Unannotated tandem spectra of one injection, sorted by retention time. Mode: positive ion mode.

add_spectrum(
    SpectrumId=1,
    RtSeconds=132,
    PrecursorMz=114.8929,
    mz=np.array([79.0541, 96.0807, 72.0807, 97.0840, 74.0963, 53.0672]),
    intensity=np.array([10000, 7788, 4343, 4095, 3266, 2743])
)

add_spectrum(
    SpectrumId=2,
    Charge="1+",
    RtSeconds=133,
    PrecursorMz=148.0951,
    mz=np.array([148.0947, 133.0713, 88.1013, 146.0793, 126.9771, 63.9076, 66.0070]),
    intensity=np.array([10000, 1135, 572, 564, 535, 512, 508])
)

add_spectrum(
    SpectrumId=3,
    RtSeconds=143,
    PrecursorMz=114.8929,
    mz=np.array([74.0965, 79.0541, 96.0806, 72.0807, 70.0650]),
    intensity=np.array([10000, 7869, 4737, 4592, 2942])
)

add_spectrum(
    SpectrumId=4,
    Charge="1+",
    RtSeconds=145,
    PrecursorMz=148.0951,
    mz=np.array([148.0948, 133.0714, 132.0633, 113.8809, 80.8919, 111.1412, 60.9481, 121.0843, 70.0877]),
    intensity=np.array([10000, 1479, 913, 704, 680, 626, 596, 591, 546])
)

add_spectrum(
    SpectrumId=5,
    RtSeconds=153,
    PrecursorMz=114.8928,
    mz=np.array([79.0541, 70.0650, 96.0807, 72.0806, 74.0962, 89.0680, 90.0411, 88.1205, 67.0987]),
    intensity=np.array([10000, 8548, 7565, 4487, 2873, 2781, 2600, 2567, 2512])
)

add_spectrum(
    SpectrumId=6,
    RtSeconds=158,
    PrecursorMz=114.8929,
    mz=np.array([79.0541, 69.0697, 96.0808, 72.0807, 70.0652, 85.9627, 74.0964, 88.9140]),
    intensity=np.array([10000, 8064, 8047, 6555, 5880, 3939, 3865, 3280])
)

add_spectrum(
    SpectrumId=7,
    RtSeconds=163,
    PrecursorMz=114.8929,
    mz=np.array([79.0540, 72.0807, 96.0807, 74.0963, 69.0698, 70.0651, 60.0715]),
    intensity=np.array([10000, 7026, 6520, 3396, 3234, 3198, 2745])
)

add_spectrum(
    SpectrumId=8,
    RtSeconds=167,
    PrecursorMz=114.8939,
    mz=np.array([72.0806, 96.0806, 79.0541, 74.0963, 74.0599, 69.0698, 55.9195]),
    intensity=np.array([10000, 9564, 8556, 5667, 5366, 4463, 2941])
)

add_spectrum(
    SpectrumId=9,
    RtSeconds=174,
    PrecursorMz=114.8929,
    mz=np.array([79.0541, 69.0697, 72.0807, 96.0805, 74.0965]),
    intensity=np.array([10000, 6614, 5371, 3471, 3267])
)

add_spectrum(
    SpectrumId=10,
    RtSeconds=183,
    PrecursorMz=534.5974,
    mz=np.array([534.5963, 112.8955, 284.3309, 114.8934, 423.4348, 157.1513, 462.2923, 317.2189, 191.8902]),
    intensity=np.array([10000, 801, 432, 340, 269, 243, 240, 234, 211])
)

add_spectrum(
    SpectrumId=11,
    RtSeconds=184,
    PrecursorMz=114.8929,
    mz=np.array([79.0541, 96.0806, 72.0807, 69.0698, 74.0963]),
    intensity=np.array([10000, 7308, 5720, 5416, 4971])
)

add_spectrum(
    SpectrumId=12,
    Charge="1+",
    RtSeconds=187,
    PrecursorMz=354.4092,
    mz=np.array([354.4085, 112.8956, 148.8089, 148.8164, 148.8246, 142.8308, 148.8317, 179.8588, 262.1003, 106.0125, 269.9388, 100.9369, 285.9962]),
    intensity=np.array([10000, 1122, 979, 634, 446, 446, 435, 425, 424, 421, 390, 377, 363])
)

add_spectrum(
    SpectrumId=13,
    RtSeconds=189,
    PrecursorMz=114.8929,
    mz=np.array([79.0541, 72.0806, 96.0804, 91.9016, 88.9720]),
    intensity=np.array([10000, 7365, 7261, 4477, 3905])
)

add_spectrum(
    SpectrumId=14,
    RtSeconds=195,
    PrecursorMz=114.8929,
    mz=np.array([79.0541, 96.0806, 72.0807, 74.0965, 69.0698, 53.9741, 106.9016]),
    intensity=np.array([10000, 6343, 3883, 3403, 2936, 2554, 2518])
)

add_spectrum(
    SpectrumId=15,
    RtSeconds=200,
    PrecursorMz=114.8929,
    mz=np.array([96.0806, 79.0540, 72.0807, 74.0963, 69.0698]),
    intensity=np.array([10000, 9738, 6530, 4676, 3490])
)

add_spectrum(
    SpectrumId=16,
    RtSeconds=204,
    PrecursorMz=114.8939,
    mz=np.array([79.0540, 96.0806, 72.0807, 74.0964, 63.0262]),
    intensity=np.array([10000, 6478, 5204, 3017, 3008])
)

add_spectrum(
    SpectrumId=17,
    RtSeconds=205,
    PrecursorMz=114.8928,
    mz=np.array([79.0541, 96.0806, 72.0807, 74.0964, 69.0697, 76.0114, 82.9171, 51.9206]),
    intensity=np.array([10000, 8598, 5058, 4626, 4225, 3023, 2847, 2531])
)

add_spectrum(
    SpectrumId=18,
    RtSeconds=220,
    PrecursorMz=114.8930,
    mz=np.array([79.0540, 72.0807, 96.0807, 69.0696, 71.9313, 59.9805]),
    intensity=np.array([10000, 7367, 6412, 3928, 2671, 2547])
)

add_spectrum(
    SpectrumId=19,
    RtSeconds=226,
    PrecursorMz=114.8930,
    mz=np.array([79.0541, 96.0807, 72.0808, 69.0700, 74.0964, 86.0400, 78.9242]),
    intensity=np.array([10000, 6642, 6164, 3764, 3493, 3375, 2853])
)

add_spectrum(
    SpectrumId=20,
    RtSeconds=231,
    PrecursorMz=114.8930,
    mz=np.array([79.0540, 72.0807, 96.0807]),
    intensity=np.array([10000, 9207, 5604])
)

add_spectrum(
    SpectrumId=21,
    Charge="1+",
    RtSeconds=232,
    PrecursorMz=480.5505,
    mz=np.array([480.5494, 112.8959, 114.8927, 466.3774, 202.0417, 360.2288, 87.1075]),
    intensity=np.array([10000, 1343, 987, 282, 281, 251, 231])
)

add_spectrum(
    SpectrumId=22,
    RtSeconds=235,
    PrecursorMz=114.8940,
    mz=np.array([79.0541, 96.0807, 72.0808, 69.0697, 74.0964]),
    intensity=np.array([10000, 6858, 6279, 4908, 4487])
)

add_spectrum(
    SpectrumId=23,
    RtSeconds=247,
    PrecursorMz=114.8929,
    mz=np.array([79.0540, 96.0806, 69.0697, 72.0806, 103.0016, 97.0647]),
    intensity=np.array([10000, 7346, 5985, 5299, 4093, 3226])
)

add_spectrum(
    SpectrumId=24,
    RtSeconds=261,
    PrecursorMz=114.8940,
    mz=np.array([79.0540, 72.0806, 96.0807]),
    intensity=np.array([10000, 8865, 6937])
)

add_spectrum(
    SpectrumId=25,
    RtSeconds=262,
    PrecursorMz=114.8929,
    mz=np.array([96.0807, 79.0541, 72.0807, 74.0960, 69.0697, 56.9605]),
    intensity=np.array([10000, 7219, 5050, 4531, 3395, 3350])
)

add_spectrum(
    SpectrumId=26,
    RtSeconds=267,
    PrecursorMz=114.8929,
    mz=np.array([96.0807, 79.0540, 72.0807, 96.8900, 58.9554]),
    intensity=np.array([10000, 9038, 5861, 2950, 2805])
)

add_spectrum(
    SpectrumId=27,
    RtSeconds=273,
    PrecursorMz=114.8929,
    mz=np.array([79.0540, 72.0806, 69.0698, 96.0807, 75.9666, 61.0724, 61.0537]),
    intensity=np.array([10000, 7762, 4224, 3871, 3203, 2701, 2576])
)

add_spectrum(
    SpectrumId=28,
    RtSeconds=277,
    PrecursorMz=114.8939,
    mz=np.array([79.0541, 96.0806, 72.0806, 74.0963, 66.9453, 67.9548]),
    intensity=np.array([10000, 9707, 8685, 4498, 3688, 3668])
)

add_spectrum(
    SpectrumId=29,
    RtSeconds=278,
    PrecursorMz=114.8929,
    mz=np.array([79.0541, 72.0806, 96.0806, 70.9542, 91.0573]),
    intensity=np.array([10000, 5902, 4837, 3798, 3689])
)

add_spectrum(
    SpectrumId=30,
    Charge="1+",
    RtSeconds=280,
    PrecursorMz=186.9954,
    mz=np.array([104.9922, 112.8957, 90.8879, 117.9590, 62.9048, 116.8663, 94.9141, 100.8797, 59.0357, 125.1618, 89.9923, 68.0285]),
    intensity=np.array([10000, 927, 676, 667, 658, 634, 610, 599, 586, 581, 570, 569])
)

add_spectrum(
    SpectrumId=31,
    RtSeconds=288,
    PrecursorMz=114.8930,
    mz=np.array([79.0540, 96.0806, 72.0807]),
    intensity=np.array([10000, 7003, 4429])
)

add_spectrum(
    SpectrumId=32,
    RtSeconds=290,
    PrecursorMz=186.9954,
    mz=np.array([104.9922, 112.8955, 55.0818, 75.9418, 124.8385, 75.9537, 97.0951, 82.8992, 61.0438]),
    intensity=np.array([10000, 898, 729, 647, 639, 638, 634, 576, 574])
)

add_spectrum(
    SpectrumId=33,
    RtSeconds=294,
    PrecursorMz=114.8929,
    mz=np.array([79.0540, 72.0806, 96.0807, 113.1132]),
    intensity=np.array([10000, 6811, 6348, 2943])
)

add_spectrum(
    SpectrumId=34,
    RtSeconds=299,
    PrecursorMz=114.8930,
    mz=np.array([79.0540, 72.0808, 96.0806, 69.0698, 102.8921, 61.0804, 78.0235, 104.9477]),
    intensity=np.array([10000, 7274, 5480, 4955, 3413, 3137, 3132, 3094])
)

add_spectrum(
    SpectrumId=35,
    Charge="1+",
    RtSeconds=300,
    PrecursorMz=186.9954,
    mz=np.array([104.9922, 173.4804, 67.4102, 75.5466, 128.7442, 71.7845, 125.3581, 133.2990, 113.4900, 94.1798, 171.9102, 79.3369, 84.6433, 58.8140, 64.7945]),
    intensity=np.array([10000, 1519, 696, 654, 626, 626, 620, 619, 606, 599, 583, 581, 560, 552, 537])
)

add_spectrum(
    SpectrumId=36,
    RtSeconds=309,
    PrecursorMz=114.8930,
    mz=np.array([72.0806, 79.0541, 96.0808, 97.0647, 71.0531, 69.0698]),
    intensity=np.array([10000, 8668, 7718, 3843, 3217, 3024])
)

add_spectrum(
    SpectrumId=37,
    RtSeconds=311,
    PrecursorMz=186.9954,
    mz=np.array([104.9922, 90.9986, 88.0214, 181.1803, 173.7915, 144.8931, 114.0757]),
    intensity=np.array([10000, 601, 546, 504, 498, 479, 455])
)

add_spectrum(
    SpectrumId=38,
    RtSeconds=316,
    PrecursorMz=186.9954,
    mz=np.array([104.9922, 112.8953, 93.9727, 67.0349]),
    intensity=np.array([10000, 451, 418, 392])
)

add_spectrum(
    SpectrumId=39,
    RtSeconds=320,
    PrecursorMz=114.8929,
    mz=np.array([96.0806, 72.0807, 79.0541, 69.0698]),
    intensity=np.array([10000, 7719, 7350, 6188])
)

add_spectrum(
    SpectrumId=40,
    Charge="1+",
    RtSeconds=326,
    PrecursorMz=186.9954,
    mz=np.array([104.9922, 122.9523, 99.0770, 184.7810]),
    intensity=np.array([10000, 338, 334, 329])
)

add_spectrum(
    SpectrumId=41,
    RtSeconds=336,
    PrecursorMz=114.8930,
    mz=np.array([79.0541, 72.0806, 69.0697, 51.9646, 57.0219, 102.9553]),
    intensity=np.array([10000, 9973, 4905, 2888, 2865, 2627])
)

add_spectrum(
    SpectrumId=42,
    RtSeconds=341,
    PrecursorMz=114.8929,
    mz=np.array([72.0805, 79.0541, 96.0806, 75.9163, 75.9595, 60.0763]),
    intensity=np.array([10000, 8954, 6635, 3082, 2908, 2812])
)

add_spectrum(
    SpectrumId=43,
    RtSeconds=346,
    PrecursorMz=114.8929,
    mz=np.array([72.0806, 79.0540, 96.0805, 95.0363, 74.9905]),
    intensity=np.array([10000, 8146, 6624, 2670, 2642])
)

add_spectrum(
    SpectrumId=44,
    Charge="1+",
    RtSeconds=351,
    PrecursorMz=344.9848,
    mz=np.array([104.9921, 262.9806, 144.9271, 128.9531, 98.9187, 180.9776, 255.0847, 91.0089, 91.0222, 84.1099, 156.9487]),
    intensity=np.array([10000, 5742, 1404, 599, 534, 467, 250, 249, 248, 238, 238])
)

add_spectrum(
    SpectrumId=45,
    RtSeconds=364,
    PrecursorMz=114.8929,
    mz=np.array([72.0806, 79.0540, 96.0806, 104.8669]),
    intensity=np.array([10000, 5652, 4110, 2500])
)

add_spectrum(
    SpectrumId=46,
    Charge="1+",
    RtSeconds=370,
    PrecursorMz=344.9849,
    mz=np.array([104.9923, 262.9808, 144.9271, 112.8956, 128.9528, 193.1143, 54.0832, 58.9787]),
    intensity=np.array([10000, 4771, 1882, 1219, 748, 638, 582, 581])
)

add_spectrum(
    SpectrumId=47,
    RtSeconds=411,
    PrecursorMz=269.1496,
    mz=np.array([104.9922, 269.1488, 186.9949, 233.1279, 128.9532, 112.8952, 144.9268, 57.0502, 154.0985, 260.2440, 135.8594, 128.0951]),
    intensity=np.array([10000, 1589, 1143, 1077, 1072, 769, 563, 444, 415, 410, 396, 386])
)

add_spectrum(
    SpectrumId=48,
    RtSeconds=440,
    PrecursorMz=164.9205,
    mz=np.array([119.0188, 142.0348, 101.0082, 137.0290, 160.0451, 124.0240, 82.9975, 63.9137, 144.1279, 132.8337, 157.9756]),
    intensity=np.array([10000, 4512, 3579, 1750, 705, 649, 574, 569, 552, 509, 470])
)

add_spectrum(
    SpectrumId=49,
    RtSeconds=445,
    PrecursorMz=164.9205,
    mz=np.array([119.0187, 142.0346, 101.0082, 137.0296, 107.0603, 142.9129]),
    intensity=np.array([10000, 4851, 4187, 2295, 613, 513])
)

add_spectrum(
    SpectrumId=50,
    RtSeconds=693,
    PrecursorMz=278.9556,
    mz=np.array([149.0231, 134.1201, 84.9417, 177.1871, 203.1389, 97.9558, 116.8372, 191.9232, 132.9840, 93.9975, 109.0059, 62.9361]),
    intensity=np.array([10000, 720, 671, 668, 660, 654, 636, 597, 597, 589, 585, 584])
)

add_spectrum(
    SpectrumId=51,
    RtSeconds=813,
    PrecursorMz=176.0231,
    mz=np.array([118.0861, 173.4726, 116.9856, 173.4818, 98.9751, 102.1889, 82.1948, 124.6785, 78.5735, 79.7359, 168.7145, 95.5021, 77.2867]),
    intensity=np.array([10000, 1537, 1340, 1072, 980, 638, 617, 611, 573, 558, 556, 554, 550])
)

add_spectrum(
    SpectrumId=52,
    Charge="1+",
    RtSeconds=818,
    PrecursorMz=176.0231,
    mz=np.array([118.0861, 98.9750, 85.9361, 116.9858, 92.9614, 92.0293, 172.1152]),
    intensity=np.array([10000, 1770, 697, 669, 619, 592, 578])
)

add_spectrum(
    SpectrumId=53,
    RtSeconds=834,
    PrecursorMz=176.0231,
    mz=np.array([118.0862, 98.9751, 116.9856, 141.0114, 149.0173, 81.0743]),
    intensity=np.array([10000, 2412, 1610, 674, 581, 580])
)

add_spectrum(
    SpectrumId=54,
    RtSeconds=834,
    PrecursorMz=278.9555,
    mz=np.array([149.0231, 196.9173, 265.1296, 184.8231, 121.9636]),
    intensity=np.array([10000, 1069, 762, 632, 561])
)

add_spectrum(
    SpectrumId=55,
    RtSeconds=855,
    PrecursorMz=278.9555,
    mz=np.array([149.0231, 237.7822, 59.9049, 227.0002]),
    intensity=np.array([10000, 622, 579, 526])
)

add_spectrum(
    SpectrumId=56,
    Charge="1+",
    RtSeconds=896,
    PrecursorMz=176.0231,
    mz=np.array([118.0862, 98.9754, 116.9859, 134.9964, 94.0305]),
    intensity=np.array([10000, 4688, 3232, 1509, 639])
)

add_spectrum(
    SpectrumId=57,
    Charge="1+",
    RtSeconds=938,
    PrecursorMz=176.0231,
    mz=np.array([118.0862, 98.9754, 116.9857, 134.9962, 171.0236, 86.8858]),
    intensity=np.array([10000, 5303, 3237, 1505, 714, 601])
)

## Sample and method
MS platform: Thermo Fusion
Sample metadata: run type: standard; material: metabolite standards; method: positive ion mode
Project: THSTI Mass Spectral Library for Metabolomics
